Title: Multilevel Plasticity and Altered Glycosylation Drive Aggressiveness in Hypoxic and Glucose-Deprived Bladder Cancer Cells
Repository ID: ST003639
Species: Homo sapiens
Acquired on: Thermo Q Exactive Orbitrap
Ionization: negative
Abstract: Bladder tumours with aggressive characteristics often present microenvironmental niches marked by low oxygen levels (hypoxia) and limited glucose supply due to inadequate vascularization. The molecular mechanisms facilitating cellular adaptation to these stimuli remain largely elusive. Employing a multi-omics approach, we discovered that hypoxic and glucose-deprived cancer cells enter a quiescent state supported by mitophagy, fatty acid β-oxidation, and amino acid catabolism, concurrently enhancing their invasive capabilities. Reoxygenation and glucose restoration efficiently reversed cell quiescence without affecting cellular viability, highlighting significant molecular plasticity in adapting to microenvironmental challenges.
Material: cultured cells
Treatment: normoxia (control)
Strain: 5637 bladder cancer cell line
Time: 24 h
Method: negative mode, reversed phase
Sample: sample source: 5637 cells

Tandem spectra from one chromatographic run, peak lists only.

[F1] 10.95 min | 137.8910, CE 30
# mz;RelativeIntensity
58.0284;3.6
66.0085;5.4
77.9643;8.1
80.9640;4.9
95.9750;5.5
96.9590;100.0
100.9251;3.3
108.0206;5.0
137.8911;99.4

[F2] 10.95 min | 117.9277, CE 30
# mz;RelativeIntensity
66.0086;100.0
100.9251;5.3
117.9278;18.8

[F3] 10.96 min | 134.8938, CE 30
# mz;RelativeIntensity
99.9249;3.8
134.8940;100.0

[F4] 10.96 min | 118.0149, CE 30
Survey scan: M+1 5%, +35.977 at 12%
# mz;RelativeIntensity
66.0086;100.0
100.9250;7.1
118.0152;66.8

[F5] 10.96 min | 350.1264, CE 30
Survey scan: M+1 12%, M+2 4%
# mz;RelativeIntensity
61.9870;5.9
96.9591;63.5
109.9878;3.3
165.1004;4.6
265.1490;100.0
266.1532;3.3
341.3882;4.7
350.1259;10.0

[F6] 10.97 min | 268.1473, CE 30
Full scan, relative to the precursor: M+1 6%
# mz;RelativeIntensity
96.9590;15.9
98.9550;100.0
98.9633;16.1
268.1481;56.8

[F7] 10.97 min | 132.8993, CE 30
# mz;RelativeIntensity
61.9870;1.9
65.9972;1.4
68.9946;21.1
71.0125;2.0
90.0087;3.8
106.0042;2.7
112.9846;10.2
115.9197;40.7
116.9202;2.6
132.8994;100.0

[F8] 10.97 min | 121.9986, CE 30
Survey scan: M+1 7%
# mz;RelativeIntensity
61.9871;49.8
72.9532;9.6
79.9563;14.7
96.0193;100.0
121.9983;13.3

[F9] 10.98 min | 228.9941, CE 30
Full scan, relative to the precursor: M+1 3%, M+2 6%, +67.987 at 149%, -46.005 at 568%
# mz;RelativeIntensity
61.9871;20.3
68.9942;26.7
112.9844;100.0
165.0383;30.1
165.0887;49.8
165.1434;27.3

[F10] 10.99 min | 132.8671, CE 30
# mz;RelativeIntensity
61.9871;1.4
65.9972;2.3
68.9945;19.9
77.0135;1.7
80.9713;1.2
89.8860;1.6
90.0085;2.8
97.9301;3.1
106.0400;2.5
112.9844;3.4
115.0024;1.7
115.9198;31.7
132.8671;100.0

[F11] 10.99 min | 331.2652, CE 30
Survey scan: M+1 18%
# mz;RelativeIntensity
165.0838;13.5
165.0957;13.9
189.1355;12.8
274.3318;14.7
322.9718;14.3
331.2652;100.0

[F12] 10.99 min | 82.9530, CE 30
# mz;RelativeIntensity
66.9581;5.5
82.9530;100.0

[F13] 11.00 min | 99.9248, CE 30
# mz;RelativeIntensity
67.9950;0.8
99.9248;100.0

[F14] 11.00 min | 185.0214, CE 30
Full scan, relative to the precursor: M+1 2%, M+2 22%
# mz;RelativeIntensity
66.0086;4.7
90.0087;100.0
118.0153;3.6
158.0469;4.3
185.0217;22.4

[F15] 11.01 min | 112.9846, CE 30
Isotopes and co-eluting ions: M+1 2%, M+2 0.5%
# mz;RelativeIntensity
68.9945;100.0

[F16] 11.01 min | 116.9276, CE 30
# mz;RelativeIntensity
66.0086;13.4
90.0087;3.2
99.9248;25.3
100.9250;3.3
116.9276;100.0

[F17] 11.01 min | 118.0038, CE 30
# mz;RelativeIntensity
66.0086;100.0
100.9248;7.4
101.9232;3.1
118.0040;19.0

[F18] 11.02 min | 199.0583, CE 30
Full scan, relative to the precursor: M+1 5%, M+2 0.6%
# mz;RelativeIntensity
61.9871;100.0

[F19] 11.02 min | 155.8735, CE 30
# mz;RelativeIntensity
57.9744;100.0
77.0055;11.1
80.9639;13.4
85.0031;23.1
113.9255;11.1
155.8739;93.4

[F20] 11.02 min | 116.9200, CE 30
# mz;RelativeIntensity
66.0085;35.2
90.0088;11.5
99.9247;100.0
100.9249;8.2

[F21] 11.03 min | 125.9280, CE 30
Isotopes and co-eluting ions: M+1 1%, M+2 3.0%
# mz;RelativeIntensity
96.9591;1.0
110.0712;0.8
117.0559;1.0
125.9281;100.0

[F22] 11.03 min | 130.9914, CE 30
# mz;RelativeIntensity
61.9871;100.0

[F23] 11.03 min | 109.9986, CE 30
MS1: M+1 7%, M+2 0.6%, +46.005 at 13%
# mz;RelativeIntensity
59.9054;1.1
65.9973;2.3
66.0085;2.6
80.9642;2.0
87.0152;1.3
99.9247;7.3
109.9987;100.0

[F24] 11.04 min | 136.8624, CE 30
# mz;RelativeIntensity
65.0132;22.1
65.9973;16.1
66.0084;43.8
93.0195;18.6
99.9247;74.3
109.0033;16.3
109.9985;12.8
136.8627;100.0

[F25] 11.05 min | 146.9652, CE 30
# mz;RelativeIntensity
61.9871;100.0

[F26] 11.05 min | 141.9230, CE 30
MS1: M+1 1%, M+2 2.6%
# mz;RelativeIntensity
99.9248;100.0
100.9248;6.3
109.9330;13.5
141.9232;6.3

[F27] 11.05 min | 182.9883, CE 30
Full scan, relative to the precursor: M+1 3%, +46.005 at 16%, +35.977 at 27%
# mz;RelativeIntensity
68.9945;61.8
112.9846;100.0

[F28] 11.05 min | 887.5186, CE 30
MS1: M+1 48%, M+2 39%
# mz;RelativeIntensity
85.0646;9.4
116.0709;8.5
117.0549;11.8
130.0865;24.0
131.0709;6.5
165.1041;11.3
186.1499;14.1
204.9643;6.8
230.1398;100.0
242.2257;6.8
432.0992;9.3
488.7262;7.3
660.4147;8.6
788.0518;10.7
839.3401;8.7

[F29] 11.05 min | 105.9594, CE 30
# mz;RelativeIntensity
55.8581;1.0
65.0132;6.3
97.5057;1.0
105.9595;100.0

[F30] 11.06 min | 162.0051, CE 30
# mz;RelativeIntensity
61.9871;6.9
66.0086;15.6
115.9198;100.0
116.9200;7.8
118.0151;22.1
118.9917;3.0
